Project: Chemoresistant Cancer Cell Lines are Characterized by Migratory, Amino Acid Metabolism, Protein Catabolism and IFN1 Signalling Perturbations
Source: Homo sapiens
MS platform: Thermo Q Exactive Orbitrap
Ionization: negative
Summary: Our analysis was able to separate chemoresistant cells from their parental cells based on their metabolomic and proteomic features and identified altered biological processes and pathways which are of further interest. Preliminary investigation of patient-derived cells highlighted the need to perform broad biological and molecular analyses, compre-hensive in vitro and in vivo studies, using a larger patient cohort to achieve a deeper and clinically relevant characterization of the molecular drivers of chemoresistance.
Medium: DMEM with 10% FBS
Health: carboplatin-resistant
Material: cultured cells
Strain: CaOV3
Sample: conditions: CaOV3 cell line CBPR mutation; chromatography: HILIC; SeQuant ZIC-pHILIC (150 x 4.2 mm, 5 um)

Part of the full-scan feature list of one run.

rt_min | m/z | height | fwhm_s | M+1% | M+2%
14.97 | 198.910 | 7.0e5 | 11 | - | -
14.97 | 354.928 | 6.7e5 | 7 | - | -
14.97 | 422.920 | 6.0e5 | 7 | - | -
14.97 | 301.987 | 5.8e5 | 8 | - | -
14.97 | 278.916 | 5.8e5 | 6 | - | -
14.97 | 272.993 | 5.8e5 | 13 | - | -
14.97 | 568.920 | 5.7e5 | 8 | - | -
14.99 | 325.125 | 4.2e6 | 12 | - | -
14.99 | 237.015 | 2.1e6 | 19 | - | -
14.99 | 102.957 | 2.1e6 | 39 | - | -
14.99 | 130.051 | 1.5e6 | 10 | - | -
14.99 | 414.948 | 1.3e6 | 21 | - | -
14.99 | 424.901 | 1.3e6 | 14 | - | -
14.99 | 428.918 | 1.1e6 | 12 | - | -
14.99 | 118.969 | 1.1e6 | 19 | - | -
14.99 | 254.871 | 1.0e6 | 16 | - | -
14.99 | 183.035 | 8.7e5 | 12 | - | -
14.99 | 648.780 | 7.4e5 | 6 | - | -
14.99 | 600.774 | 6.5e5 | 10 | - | -
14.99 | 344.913 | 6.3e5 | 12 | - | -
14.99 | 336.840 | 6.3e5 | 16 | - | -
14.99 | 578.872 | 5.5e5 | 11 | - | -
15.00 | 196.023 | 3.5e6 | 11 | - | -
15.00 | 116.972 | 3.4e6 | 30 | - | -
15.00 | 284.958 | 2.1e6 | 12 | - | -
15.00 | 370.958 | 1.8e6 | 12 | - | -
15.00 | 390.922 | 1.6e6 | 15 | - | -
15.00 | 251.026 | 1.3e6 | 14 | - | -
15.00 | 220.957 | 1.2e6 | 29 | - | -
15.00 | 484.936 | 1.2e6 | 15 | - | -
15.00 | 494.889 | 1.1e6 | 18 | - | -
15.00 | 281.890 | 1.1e6 | 37 | - | -
15.00 | 430.915 | 9.1e5 | 13 | - | -
15.00 | 472.907 | 8.9e5 | 16 | - | -
15.00 | 366.942 | 8.1e5 | 13 | - | -
15.00 | 104.954 | 8.0e5 | 36 | - | -
15.00 | 552.848 | 7.3e5 | 7 | - | -
15.00 | 256.868 | 7.3e5 | 12 | - | -
15.00 | 198.975 | 5.9e5 | 10 | - | -
15.00 | 488.873 | 5.8e5 | 13 | - | -
15.00 | 438.926 | 5.5e5 | 9 | - | -
15.02 | 207.036 | 4.4e6 | 15 | - | -
15.02 | 264.995 | 3.6e6 | 14 | - | -
15.02 | 313.000 | 2.7e6 | 12 | - | -
15.02 | 388.924 | 2.5e6 | 15 | - | -
15.02 | 340.919 | 2.2e6 | 13 | - | -
15.02 | 378.972 | 2.1e6 | 17 | - | -
15.02 | 226.999 | 2.1e6 | 11 | - | -
15.02 | 342.916 | 2.0e6 | 13 | - | -
15.02 | 318.937 | 1.8e6 | 15 | - | -
15.02 | 448.879 | 1.4e6 | 15 | - | -
15.02 | 176.993 | 1.4e6 | 22 | - | -
15.02 | 398.877 | 1.2e6 | 12 | - | -
15.02 | 367.105 | 1.1e6 | 16 | - | -
15.02 | 426.899 | 1.0e6 | 13 | - | -
15.02 | 231.999 | 9.9e5 | 10 | - | -
15.02 | 542.894 | 8.8e5 | 14 | - | -
15.02 | 253.981 | 8.7e5 | 10 | - | -
15.02 | 380.890 | 8.2e5 | 9 | - | -
15.02 | 476.923 | 7.8e5 | 13 | - | -
15.02 | 600.851 | 7.2e5 | 12 | - | -
15.04 | 260.979 | 4.3e6 | 13 | - | -
15.04 | 330.966 | 3.6e6 | 14 | - | -
15.04 | 282.961 | 3.5e6 | 14 | - | -
15.04 | 262.976 | 2.8e6 | 12 | - | -
15.04 | 127.051 | 2.1e6 | 13 | - | -
15.04 | 436.930 | 1.7e6 | 15 | - | -
15.04 | 236.015 | 1.3e6 | 13 | - | -
15.04 | 324.951 | 1.2e6 | 15 | - | -
15.04 | 266.992 | 1.2e6 | 11 | - | -
15.04 | 197.022 | 1.0e6 | 27 | - | -
15.04 | 155.011 | 7.3e5 | 38 | - | -
15.04 | 326.759 | 6.5e5 | 9 | - | -
15.04 | 530.867 | 6.2e5 | 13 | - | -
15.04 | 436.718 | 5.8e5 | 9 | - | -
15.04 | 316.955 | 5.6e5 | 12 | - | -
15.05 | 229.044 | 2.3e6 | 15 | - | -
15.05 | 181.038 | 2.2e6 | 13 | - | -
15.05 | 320.934 | 1.9e6 | 12 | - | -
15.05 | 356.990 | 1.4e6 | 16 | - | -
15.05 | 446.883 | 1.2e6 | 13 | - | -
15.05 | 376.896 | 8.0e5 | 12 | - | -
15.05 | 504.845 | 7.0e5 | 13 | - | -
15.05 | 322.933 | 6.9e5 | 11 | - | -
15.05 | 456.838 | 6.5e5 | 6 | - | -
15.05 | 198.901 | 5.9e5 | 12 | - | -
15.05 | 326.129 | 5.6e5 | 8 | - | -
15.05 | 264.973 | 5.5e5 | 9 | - | -
15.07 | 322.953 | 2.2e6 | 14 | - | -
15.07 | 490.682 | 9.4e5 | 14 | - | -
15.07 | 451.997 | 5.9e5 | 5 | - | -
15.07 | 462.956 | 5.8e5 | 7 | - | -
15.08 | 146.058 | 1.1e6 | 11 | - | -
15.08 | 482.864 | 9.3e5 | 17 | - | -
15.08 | 569.907 | 8.0e5 | 9 | - | -
15.08 | 348.091 | 7.2e5 | 5 | - | -
15.08 | 713.474 | 6.4e5 | 6 | - | -
15.08 | 321.919 | 6.4e5 | 4 | - | -
15.08 | 583.871 | 6.3e5 | 6 | - | -
15.08 | 168.047 | 6.2e5 | 8 | - | -
